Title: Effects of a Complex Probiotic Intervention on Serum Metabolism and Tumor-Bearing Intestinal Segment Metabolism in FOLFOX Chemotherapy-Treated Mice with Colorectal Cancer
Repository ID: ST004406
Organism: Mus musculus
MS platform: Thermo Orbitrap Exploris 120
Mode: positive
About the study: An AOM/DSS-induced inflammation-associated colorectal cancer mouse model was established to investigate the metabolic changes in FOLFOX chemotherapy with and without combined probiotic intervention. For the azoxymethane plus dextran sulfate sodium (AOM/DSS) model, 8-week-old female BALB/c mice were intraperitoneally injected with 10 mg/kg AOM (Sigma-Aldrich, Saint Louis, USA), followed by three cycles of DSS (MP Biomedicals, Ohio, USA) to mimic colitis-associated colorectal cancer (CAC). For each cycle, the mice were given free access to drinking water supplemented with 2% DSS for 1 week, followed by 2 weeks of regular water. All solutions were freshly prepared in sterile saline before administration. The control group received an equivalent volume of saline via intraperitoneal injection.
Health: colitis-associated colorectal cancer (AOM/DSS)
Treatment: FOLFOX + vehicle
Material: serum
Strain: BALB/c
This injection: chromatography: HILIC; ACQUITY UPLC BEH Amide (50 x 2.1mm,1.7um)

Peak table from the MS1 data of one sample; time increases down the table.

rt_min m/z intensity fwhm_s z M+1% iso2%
4.14 288.253 2.5e5 6 1 15 -
4.14 363.105 2.3e5 4 - - -
4.14 144.066 2.2e5 63 - - -
4.14 158.913 1.8e5 4 - - -
4.14 240.906 9.9e4 4 - - -
4.16 226.084 7.1e5 7 - - -
4.16 262.888 4.9e5 6 - - -
4.16 298.101 2.7e5 5 - - -
4.16 262.103 2.4e5 8 - - -
4.16 259.093 2.4e5 5 - - -
4.16 381.116 1.9e5 3 - - -
4.16 213.066 1.6e5 52 - - -
4.16 336.087 1.3e5 4 - - -
4.16 226.180 1.2e5 102 - - -
4.16 155.045 1.1e5 24 - - -
4.16 244.191 1.1e5 102 - - -
4.16 213.087 1.0e5 4 - - -
4.17 258.110 3.5e6 8 1 8 1
4.17 84.044 1.4e6 9 - - -
4.17 235.093 1.2e6 4 1 9 -
4.17 305.146 5.3e5 4 - - -
4.17 309.129 3.3e5 5 - - -
4.17 132.066 2.1e5 9 - - -
4.17 166.054 1.9e5 10 - - -
4.17 148.074 1.3e5 6 - - -
4.17 140.118 1.3e5 83 - - -
4.17 164.046 1.3e5 8 - - -
4.17 384.115 1.2e5 9 - - -
4.17 142.061 9.3e4 16 - - -
4.17 182.081 9.2e4 47 - - -
4.18 176.103 2.0e6 8 1 6 -
4.18 365.174 1.1e6 10 1 17 3
4.18 164.921 1.7e5 8 - - -
4.18 166.086 1.4e5 112 - - -
4.18 284.870 1.3e5 5 - - -
4.18 150.058 1.1e5 16 - - -
4.18 300.844 1.0e5 5 - - -
4.19 180.895 1.0e5 8 - - -
4.21 247.129 4.2e5 8 1 12 -
4.21 232.141 2.3e5 5 - - -
4.21 338.145 2.0e5 7 - - -
4.21 168.077 1.6e5 53 - - -
4.21 174.099 1.5e5 11 - - -
4.21 285.120 1.5e5 17 - - -
4.21 546.203 1.2e5 4 - - -
4.21 568.185 1.1e5 3 - - -
4.22 351.159 1.4e6 8 1 15 4
4.22 233.113 6.9e5 3 - - -
4.22 216.087 1.9e5 3 - - -
4.22 174.135 1.2e5 13 - - -
4.23 180.088 3.2e5 3 - - -
4.23 173.021 2.6e5 9 - - -
4.23 186.099 1.4e5 12 - - -
4.23 216.985 8.6e4 12 - - -
4.25 327.080 8.7e5 3 - - -
4.25 305.098 6.7e5 3 - - -
4.25 212.043 3.9e5 3 - - -
4.25 343.054 2.8e5 3 - - -
4.25 203.139 2.2e5 9 - - -
4.25 98.984 1.3e5 9 - - -
4.26 290.146 2.5e5 4 - - -
4.27 426.246 1.3e6 4 1 21 -
4.27 353.027 1.3e6 3 - - -
4.27 266.160 5.2e5 5 1 11 -
4.27 429.012 3.8e5 3 - - -
4.27 450.994 3.1e5 3 - - -
4.27 375.009 2.5e5 3 - - -
4.27 369.001 2.5e5 3 - - -
4.27 335.038 2.3e5 3 - - -
4.27 359.125 2.1e5 34 - - -
4.27 472.977 2.0e5 3 - - -
4.27 337.143 1.7e5 92 - - -
4.27 152.071 1.6e5 99 - - -
4.27 143.082 1.3e5 46 - - -
4.27 407.229 9.5e4 20 - - -
4.27 196.072 9.2e4 13 - - -
4.27 408.180 9.0e4 20 - - -
4.28 156.068 1.4e5 7 - - -
4.28 188.176 1.2e5 69 - - -
4.31 597.786 2.7e5 6 2 60 -
4.32 140.093 6.6e5 17 1 7 -
4.32 272.172 1.1e5 6 - - -
4.34 304.162 3.1e5 6 - - -
4.34 551.239 2.0e5 6 1 31 -
4.34 469.106 1.6e5 5 - - -
4.38 369.225 5.1e5 5 1 19 -
4.38 198.135 1.3e5 5 - - -
4.39 269.115 2.0e5 5 2 21 -
4.39 537.223 1.7e5 6 1 27 -
4.39 158.104 1.1e5 13 - - -
4.42 177.123 2.7e5 53 - - -
4.42 255.134 2.4e5 11 1 11 -
4.42 277.103 1.9e5 5 1 26 -
4.42 320.109 1.2e5 3 - - -
4.43 110.071 1.9e6 14 - - -
4.43 404.175 2.8e5 6 1 22 -
4.44 712.832 4.1e5 5 2 69 -
4.44 332.193 1.5e5 7 - - -
4.46 337.172 1.3e6 11 1 12 2
4.46 225.124 7.3e5 10 1 12 -
4.46 662.308 3.2e5 4 2 69 -
4.46 124.087 2.5e5 58 - - -
4.46 874.891 1.8e5 3 2 96 -
4.46 239.139 1.1e5 17 - - -
4.47 295.150 2.5e5 13 1 12 -
4.48 675.837 1.0e5 5 2 82 -
4.50 156.070 2.6e5 14 - - -
4.52 783.335 1.8e5 3 - - -
4.54 233.150 3.0e6 3 1 11 -
4.54 740.358 4.3e5 4 2 72 -
4.54 790.882 2.4e5 5 2 81 -
4.56 861.385 1.5e6 4 2 90 -
4.56 831.860 7.0e5 4 2 79 -
4.56 770.345 6.3e5 4 2 81 -
4.56 872.878 2.1e5 3 - - -
4.56 581.920 2.0e5 2 3 96 -
4.56 839.846 1.7e5 4 2 73 -
4.56 291.155 1.4e5 11 - - -
4.56 842.850 1.4e5 4 2 83 -
4.56 781.336 1.2e5 4 2 85 -
4.56 219.134 1.0e5 6 - - -
4.56 386.124 9.1e4 21 - - -
4.56 402.098 8.3e4 17 - - -
4.57 110.071 2.2e6 11 - - -
4.57 205.118 1.4e5 13 - - -
4.59 318.203 4.1e5 7 1 13 -
4.59 883.896 3.4e5 3 - - -
4.59 156.068 2.3e5 22 - - -
4.59 375.099 1.4e5 21 - - -
4.59 1090.542 1.3e5 28 - - -
4.59 971.707 1.2e5 7 - - -
4.59 266.173 9.2e4 38 - - -
4.59 415.135 9.1e4 4 - - -
4.59 971.929 8.9e4 9 - - -
4.59 430.162 8.9e4 11 - - -
4.59 921.405 8.8e4 3 - - -
4.59 798.341 8.4e4 4 - - -
4.60 606.943 2.3e6 4 3 91 -
4.60 599.615 2.3e6 4 3 90 -
4.60 848.395 1.0e6 4 2 88 -
4.60 909.910 7.5e5 4 2 93 -
4.60 1093.169 2.4e5 33 - - -
4.60 917.897 1.9e5 4 2 83 -
4.60 573.260 1.7e5 4 3 83 -
4.60 612.266 1.2e5 4 3 94 -
4.60 971.264 1.2e5 6 3 135 -
4.60 815.858 9.9e4 4 - - -
4.60 859.386 9.8e4 4 2 73 -
4.60 937.909 9.2e4 4 - - -
4.60 1096.040 8.3e4 10 2 74 -
4.61 281.049 2.1e5 14 - - -
4.61 1093.542 1.8e5 17 - - -
4.61 876.392 1.5e5 5 2 90 -
4.61 597.926 1.2e5 4 3 64 -
4.61 275.160 1.1e5 11 - - -
4.61 1095.790 9.6e4 14 - - -
4.62 304.162 1.0e6 8 1 13 -
4.62 982.739 2.7e5 3 2 77 -
4.62 982.990 2.6e5 3 - - -
4.62 293.171 2.2e5 14 1 27 -
4.62 178.059 1.5e5 32 - - -
4.62 675.007 1.4e5 3 3 110 -
4.62 977.494 1.4e5 3 - - -
4.62 982.489 1.1e5 4 1 96 -
4.62 1090.291 1.1e5 13 1 64 -
4.62 247.165 9.5e4 14 - - -
4.62 1095.415 9.2e4 12 2 83 -
4.62 307.150 8.4e4 17 - - -
4.64 884.388 8.0e5 3 2 89 -
4.64 262.051 4.9e5 8 - - -
4.64 1092.920 2.6e5 31 2 74 -
4.64 895.380 2.5e5 4 2 86 -
4.64 318.130 1.8e5 45 - - -
4.64 206.055 1.2e5 7 - - -
4.64 597.257 9.8e4 5 - - -
4.64 1094.040 9.1e4 13 2 66 -
4.64 1092.040 8.7e4 13 2 198 -
4.65 1092.670 2.2e5 28 1 63 -
4.65 1092.292 1.5e5 9 2 151 -
4.65 399.145 1.4e5 28 - - -
4.65 1092.167 8.8e4 14 - - -
4.66 276.156 8.8e5 8 1 11 -
4.66 241.031 2.3e5 29 - - -
4.66 217.155 1.8e5 13 - - -
4.66 239.001 8.3e4 17 - - -
4.67 221.150 9.9e5 12 1 9 -
4.67 974.039 8.2e4 7 - - -
4.67 1095.290 8.2e4 14 - - -
4.69 156.069 2.9e5 28 - - -
4.69 1092.419 1.3e5 13 - - -
4.69 1090.417 9.7e4 19 - - -
4.69 449.078 8.2e4 15 - - -
4.70 427.095 3.8e5 16 1 18 10
4.70 1095.540 1.0e5 14 - - -
4.71 289.140 1.7e5 39 - - -
4.73 375.224 2.2e6 3 1 17 -
4.73 188.116 9.1e5 2 - - -
4.73 156.085 2.9e5 43 - - -
4.73 156.084 2.3e5 24 - - -
4.73 183.149 9.6e4 4 - - -
